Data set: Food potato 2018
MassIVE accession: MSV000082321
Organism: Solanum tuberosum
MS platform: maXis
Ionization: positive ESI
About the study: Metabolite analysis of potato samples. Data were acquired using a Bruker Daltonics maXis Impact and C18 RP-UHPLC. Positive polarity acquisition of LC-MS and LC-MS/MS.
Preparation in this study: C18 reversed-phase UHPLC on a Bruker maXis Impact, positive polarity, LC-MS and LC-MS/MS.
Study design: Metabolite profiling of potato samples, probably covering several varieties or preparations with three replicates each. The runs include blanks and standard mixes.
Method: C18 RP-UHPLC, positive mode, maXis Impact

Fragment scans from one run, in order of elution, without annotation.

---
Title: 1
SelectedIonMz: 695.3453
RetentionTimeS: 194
Mz: [84.0793,86.0938,120.0766,129.0985,136.0741,171.1084,173.1238,220.0898,221.1192,222.1064,223.1095,271.0516,293.1773,294.1801,457.2180,474.2486,488.2518,513.2931,531.3005,692.3380,693.3292,695.3448]
i: [19,35,32,66,46,23,28,44,25,334,56,60,191,31,49,19,18,26,57,29,209,999]

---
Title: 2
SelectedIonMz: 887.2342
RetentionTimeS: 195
Mz: [271.0520,272.0555,273.0580,433.1006,434.1042,725.1866,726.1896,727.1931,887.2343]
i: [999,170,20,169,40,195,85,22,91]

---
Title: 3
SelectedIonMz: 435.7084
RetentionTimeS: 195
Mz: [70.0638,84.0414,84.0779,86.0937,102.0521,112.0819,119.0469,120.0766,129.0975,136.0710,137.0744,199.0988,226.1117,231.0919,237.1164,244.1208,259.0840,265.1086,268.1685,313.1397,341.1346,358.1616]
i: [132,135,266,109,165,80,75,203,590,999,84,77,144,105,267,105,104,105,89,112,153,167]

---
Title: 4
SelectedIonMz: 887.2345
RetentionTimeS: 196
Mz: [271.0523,272.0557,273.0582,433.1010,434.1045,725.1874,726.1907,887.2348]
i: [999,184,22,162,41,184,81,86]

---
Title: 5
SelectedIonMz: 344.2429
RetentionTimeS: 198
Mz: [72.0789,73.0822,84.0772,86.0935,87.0956,100.0743,120.0519,120.0763,129.0988,132.0961,157.1622,185.1579,186.1598,213.1528,227.1048,231.1621]
i: [321,21,26,987,67,22,21,58,48,80,23,999,55,89,28,178]

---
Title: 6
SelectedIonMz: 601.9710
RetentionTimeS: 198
Mz: [72.0791,86.0936,120.0760,129.0969,147.1076,159.0708,171.1427,172.0647,199.1363,205.0934,216.0900,229.0845,230.0688,233.0873,260.1866,276.1608,285.1090,330.1303,388.2760,401.1991,429.1956,535.3416]
i: [176,189,180,598,235,256,999,197,359,183,234,205,123,179,215,168,138,287,143,124,128,154]

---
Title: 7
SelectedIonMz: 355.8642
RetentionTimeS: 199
Mz: [84.0783,86.0937,113.0665,119.0463,120.0767,129.0974,130.1005,136.0695,137.0742,139.0823,141.0968,161.0663,169.0917,186.1188,191.0747,202.1147,208.0993,214.1109,224.1668,226.1093,292.1581,302.1383]
i: [377,115,246,40,70,999,69,399,79,43,49,56,45,53,54,39,63,43,39,84,54,39]

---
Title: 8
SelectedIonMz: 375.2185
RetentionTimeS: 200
Mz: [72.0790,84.0781,86.0934,99.0878,127.0818,129.0971,130.0997,132.0964,136.0704,141.0966,146.0541,147.0386,152.0649,169.0904,186.1171,197.1572,224.1678,270.1714,273.1137,275.1294,292.1555,373.2669]
i: [60,185,153,52,206,999,71,65,510,220,199,60,126,105,204,71,69,74,154,61,113,85]

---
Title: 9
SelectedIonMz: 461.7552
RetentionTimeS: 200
Mz: [84.0779,86.0928,110.0669,120.0758,121.0804,129.0973,130.0820,136.0689,143.1111,147.1079,166.0556,177.0462,185.1571,187.1009,207.1054,251.1398,266.1514,271.0503,294.1710,379.2306,381.1989,389.2249]
i: [165,402,383,999,126,719,138,121,205,103,158,105,103,231,287,121,310,250,119,170,100,103]

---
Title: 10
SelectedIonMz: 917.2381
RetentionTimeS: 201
Mz: [147.0381,271.0503,272.0537,289.0600,293.0911,301.0598,433.0978,434.1018,755.1918,756.1946,917.2383]
i: [51,999,162,88,59,88,164,38,172,74,83]

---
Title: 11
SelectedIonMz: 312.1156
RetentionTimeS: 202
Mz: [89.0358,117.0303,118.0341,134.0325,145.0240,146.0272,149.0554,177.0499,178.0520]
i: [35,279,28,38,999,84,228,997,88]

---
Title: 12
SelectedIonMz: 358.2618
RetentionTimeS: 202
Mz: [70.0652,86.0944,87.0980,110.0674,120.0782,129.0980,132.0997,136.0723,175.1180,199.1757,245.1823]
i: [35,999,72,82,102,54,50,42,32,353,106]

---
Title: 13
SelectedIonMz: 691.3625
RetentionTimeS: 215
Mz: [129.1005,167.0792,173.1258,183.1105,185.0894,201.1206,231.1665,233.0924,234.0944,261.0870,262.0894,282.1776,314.1496,332.2130,342.1455,360.1538,425.1812,443.1915,444.1940,461.2019,542.2570,560.2700]
i: [147,128,407,207,213,542,152,753,124,999,125,140,162,134,159,393,374,684,186,353,310,119]

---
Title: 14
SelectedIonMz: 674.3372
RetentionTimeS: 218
Mz: [86.0946,129.0626,129.0995,130.0466,136.0721,147.0728,155.0787,183.1461,200.0984,200.1347,228.1289,260.1549,263.1335,271.1708,285.1502,299.1657,343.1530,360.1854,361.1883,363.1607,462.2268,671.3629]
i: [265,181,182,579,305,999,140,142,674,165,197,429,455,490,199,316,229,968,221,146,221,226]

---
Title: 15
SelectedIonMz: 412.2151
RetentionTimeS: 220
Mz: [72.0797,86.0951,103.0519,120.0776,121.0811,129.0994,143.1140,166.0818,170.0579,219.1442,220.1464,247.1392,265.1498]
i: [43,36,43,999,123,24,21,50,20,246,35,20,23]

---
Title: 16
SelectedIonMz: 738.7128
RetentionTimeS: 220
Mz: [86.0945,129.0996,157.0930,169.1302,183.1456,185.0889,186.1192,197.1242,211.1398,300.1120,371.1486,425.2305,454.1840,462.2575,472.1972,472.2787,473.2812,585.2761,704.0240,704.3583,704.6947,738.7147]
i: [88,112,55,94,85,59,52,101,78,153,104,137,88,66,84,999,205,58,109,78,63,113]

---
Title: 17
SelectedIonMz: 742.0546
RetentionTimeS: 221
Mz: [86.0951,129.1001,169.1298,183.1457,185.0892,197.1250,203.0625,211.1400,274.0984,300.1140,371.1494,425.2331,454.1848,472.1970,472.2797,473.2834,474.2838,585.2770,704.0272,704.3616,704.6969,742.0554]
i: [55,69,71,80,49,75,46,72,59,121,108,99,79,87,999,263,47,49,104,107,75,301]

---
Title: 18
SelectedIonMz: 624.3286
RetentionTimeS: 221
Mz: [86.0950,120.0779,129.0995,136.0729,166.0833,183.1453,185.1613,187.1037,207.1096,213.1561,227.0981,253.1135,254.1155,326.1652,358.1665,448.2410,448.7421,477.9805,539.9958,558.0073,570.3146,622.0181]
i: [40,82,66,39,145,27,88,50,37,33,29,167,27,91,29,51,36,39,106,37,85,999]

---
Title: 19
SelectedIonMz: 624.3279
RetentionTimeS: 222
Mz: [86.0951,120.0785,129.0995,166.0830,185.1618,187.1039,207.1085,253.1135,326.1661,358.1662,393.9641,448.2418,455.9788,475.9863,477.9809,539.9964,558.0062,570.3153,622.0181]
i: [30,57,47,89,44,36,21,87,50,21,24,27,25,28,49,107,48,50,999]

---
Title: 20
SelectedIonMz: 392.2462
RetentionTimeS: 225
Mz: [86.0946,103.0499,120.0777,121.0810,132.0972,166.0823,199.1765,227.1663,233.1597,279.1643]
i: [504,26,999,93,39,71,213,21,160,111]

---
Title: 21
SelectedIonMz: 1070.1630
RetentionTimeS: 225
Mz: [110.0688,120.0781,130.0613,159.0880,175.1042,233.1242,271.0558,324.1236,349.1536,377.1491,381.3053,399.3177,417.3286,429.2963,435.2154,448.1822,563.2123,564.2111,1065.6624,1066.5433,1067.5168,1070.1631]
i: [559,204,153,415,161,187,179,262,362,781,181,194,152,151,153,357,999,361,162,147,181,852]

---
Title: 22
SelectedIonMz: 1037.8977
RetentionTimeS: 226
Mz: [110.0685,130.0617,159.0876,175.1043,221.0979,249.0923,250.0957,320.1281,435.1531,436.1568,994.3763,994.6257,1018.8911,1019.1395,1019.3909,1019.6418,1033.1455,1033.3932,1033.6406,1033.8942,1034.1448,1037.8975]
i: [67,78,131,78,441,702,94,229,691,156,71,66,81,86,64,64,72,84,95,89,65,999]

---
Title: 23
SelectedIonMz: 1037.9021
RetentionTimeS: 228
Mz: [110.0686,120.0776,129.0997,147.0408,159.0873,175.1021,204.0803,221.0990,222.1034,249.0931,250.0972,271.0539,292.1379,293.0967,318.1382,320.1277,435.1536,435.2072,436.1594,1033.3901,1033.8987,1037.8989]
i: [89,154,152,89,264,114,69,506,76,999,146,138,82,99,108,282,740,78,122,77,71,486]

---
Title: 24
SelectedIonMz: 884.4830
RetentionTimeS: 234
Mz: [85.0267,114.0888,129.0513,147.0617,253.1896,254.1938,271.2012,396.3198,414.3301,415.3327,866.4742,867.4763,884.4841]
i: [7,6,16,15,25,5,13,8,17,6,13,7,999]

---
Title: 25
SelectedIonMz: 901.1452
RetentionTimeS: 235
Mz: [86.0954,145.0463,185.1609,199.1047,213.1562,214.1597,227.0984,326.1650,326.2357,379.2915,397.3034,577.3626,578.3669,579.3679,764.9415,792.4030,792.7371,793.0703,793.4031,830.0958,830.4270,901.1408]
i: [116,84,460,92,761,89,266,145,108,110,219,999,357,107,93,265,334,211,124,85,146,300]

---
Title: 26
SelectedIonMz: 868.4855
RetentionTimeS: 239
Mz: [866.4707,868.4861]
i: [377,999]

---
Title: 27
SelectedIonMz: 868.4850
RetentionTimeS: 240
Mz: [866.4691,868.4859]
i: [48,999]

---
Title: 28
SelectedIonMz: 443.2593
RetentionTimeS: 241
Mz: [85.0265,129.0508,398.3325,399.3357,400.3390]
i: [53,38,999,317,37]

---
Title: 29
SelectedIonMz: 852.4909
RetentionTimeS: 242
Mz: [850.4755,852.4927]
i: [68,999]

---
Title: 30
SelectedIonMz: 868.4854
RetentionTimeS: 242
Mz: [866.4675,868.4856]
i: [5,999]

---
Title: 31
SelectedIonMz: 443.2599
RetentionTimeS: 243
Mz: [85.0263,98.0945,120.0789,129.0500,136.0721,226.1136,398.3319,399.2870,399.3351,400.3423]
i: [60,32,27,23,63,26,999,24,270,55]

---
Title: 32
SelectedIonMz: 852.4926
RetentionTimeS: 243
Mz: [852.4937,852.8832,852.9850]
i: [999,26,18]

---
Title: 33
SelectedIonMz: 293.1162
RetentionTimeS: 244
Mz: [71.0486,83.0483,85.0265,95.0475,97.0264,99.0399,101.0555,109.0235,111.0413,112.0424,113.0556,125.0566,127.0356,129.0514,130.0538,139.0338,147.0612,149.0601,153.0519,157.0458,171.0608,179.0700]
i: [91,266,999,88,68,70,64,108,497,74,61,143,137,342,52,116,144,53,539,92,252,68]

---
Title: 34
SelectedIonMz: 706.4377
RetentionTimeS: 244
Mz: [129.0980,704.4209,706.4373]
i: [5,13,999]

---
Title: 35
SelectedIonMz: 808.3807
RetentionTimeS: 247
Mz: [86.0947,120.0776,129.0989,136.0726,233.1446,251.0984,252.1027,263.0959,279.0929,280.0965,362.1656,386.1627,426.1572,541.1805,542.1871,612.2534,613.2818,631.2941,640.2495,641.2546,744.3760,753.3268]
i: [293,326,103,141,419,999,133,117,841,127,150,102,279,903,301,136,198,199,474,158,179,172]

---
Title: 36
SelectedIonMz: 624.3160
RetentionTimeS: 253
Mz: [86.0948,120.0779,129.0991,173.1250,201.1188,217.1295,218.1445,245.1238,247.1394,344.1905,393.9632,411.2411,455.9800,475.9843,477.9800,491.2569,539.9960,558.0049,622.0173]
i: [20,41,73,109,27,50,34,77,26,55,27,21,22,23,48,28,117,40,999]

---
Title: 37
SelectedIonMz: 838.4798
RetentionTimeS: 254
Mz: [837.4599,838.4786]
i: [6,999]

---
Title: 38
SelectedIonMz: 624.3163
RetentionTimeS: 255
Mz: [129.0994,173.1251,217.1286,245.1240,393.9633,475.9856,477.9807,539.9952,558.0071,622.0175]
i: [25,36,20,28,26,23,42,117,42,999]

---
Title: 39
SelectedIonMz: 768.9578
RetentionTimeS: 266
Mz: [86.0953,129.0972,141.0984,169.0937,173.1251,199.1741,201.1166,227.1718,245.1812,254.1813,282.1755,395.2596,506.2865,526.3489,527.3582,554.8124,555.3152,590.3292,590.8306,591.3354,646.8696,647.3722]
i: [972,175,250,933,583,257,267,209,999,200,675,223,187,460,183,274,199,566,462,223,631,433]

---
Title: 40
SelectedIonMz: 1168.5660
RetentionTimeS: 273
Mz: [147.1093,228.1302,260.1915,357.1699,487.3183,542.2447,616.3565,655.3274,673.3776,674.3796,772.4454,773.4441,900.5000,901.5015,999.5626,1000.5649,1009.4498,1112.6467,1113.6489,1139.4905,1140.4869,1168.5695]
i: [249,703,296,290,252,350,221,303,999,322,528,204,899,288,728,352,223,495,273,205,235,627]

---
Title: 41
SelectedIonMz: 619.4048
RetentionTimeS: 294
Mz: [102.0660,124.0788,133.0829,146.0913,287.9437,289.9416,331.9469,349.9590,351.9526,353.9488,373.9572,393.9637,413.9689,415.9657,455.9810,457.9723,475.9859,477.9804,478.9755,539.9967,541.0012,558.0065]
i: [78,114,43,48,49,48,105,39,50,61,57,184,148,133,177,60,210,375,40,999,95,344]

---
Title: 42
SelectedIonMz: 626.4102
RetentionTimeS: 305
Mz: [89.0588,102.0656,109.0749,124.0782,131.0855,133.0822,146.0919,153.0997,168.1053,177.1075,413.9639,415.9681,476.9891,477.9794,478.9897,539.9996,540.9998,541.9917,559.0110,622.0177,623.0215,624.0214]
i: [43,67,27,151,23,87,108,29,55,22,27,32,31,23,45,35,104,30,68,31,999,298]

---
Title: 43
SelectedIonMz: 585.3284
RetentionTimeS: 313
Mz: [87.0427,89.0566,102.0636,109.0757,123.1136,124.0784,133.0840,146.0911,159.0620,177.1113,202.1078,216.1196,217.1248,242.1282,371.2136,585.3273]
i: [44,39,46,69,93,139,49,108,92,35,35,999,127,39,81,236]

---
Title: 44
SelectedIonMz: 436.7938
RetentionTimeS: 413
Mz: [89.0584,133.0824]
i: [610,999]

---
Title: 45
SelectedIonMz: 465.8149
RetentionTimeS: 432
Mz: [463.2981,464.3027]
i: [999,261]

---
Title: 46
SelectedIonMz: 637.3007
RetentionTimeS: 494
Mz: [147.1161,239.0434,337.0210,338.0248,393.0837,394.0861,469.1164,525.1757,526.1787,581.2379,582.2401,583.2438,637.2996]
i: [67,49,198,31,362,67,44,334,74,999,321,49,421]

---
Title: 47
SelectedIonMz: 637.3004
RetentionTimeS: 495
Mz: [147.1148,239.0448,295.1072,337.0209,338.0246,393.0834,394.0863,469.1145,525.1758,526.1799,581.2385,582.2414,583.2444,637.3009]
i: [65,35,23,252,28,335,58,52,303,85,999,341,50,379]

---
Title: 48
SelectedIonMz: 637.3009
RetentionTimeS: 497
Mz: [147.1148,239.0451,295.1063,337.0207,338.0251,393.0837,394.0875,469.1147,525.1766,526.1802,581.2390,582.2425,583.2443,637.3006]
i: [93,57,24,388,50,463,83,80,340,95,999,363,58,317]

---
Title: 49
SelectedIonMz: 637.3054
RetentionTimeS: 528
Mz: [147.1133,271.2027,449.1458,450.1503,581.2404,582.2406,637.3030]
i: [33,25,276,54,73,45,999]

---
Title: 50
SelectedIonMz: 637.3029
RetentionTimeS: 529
Mz: [449.1461,450.1499,581.2426,582.2252,637.3025]
i: [277,59,99,42,999]
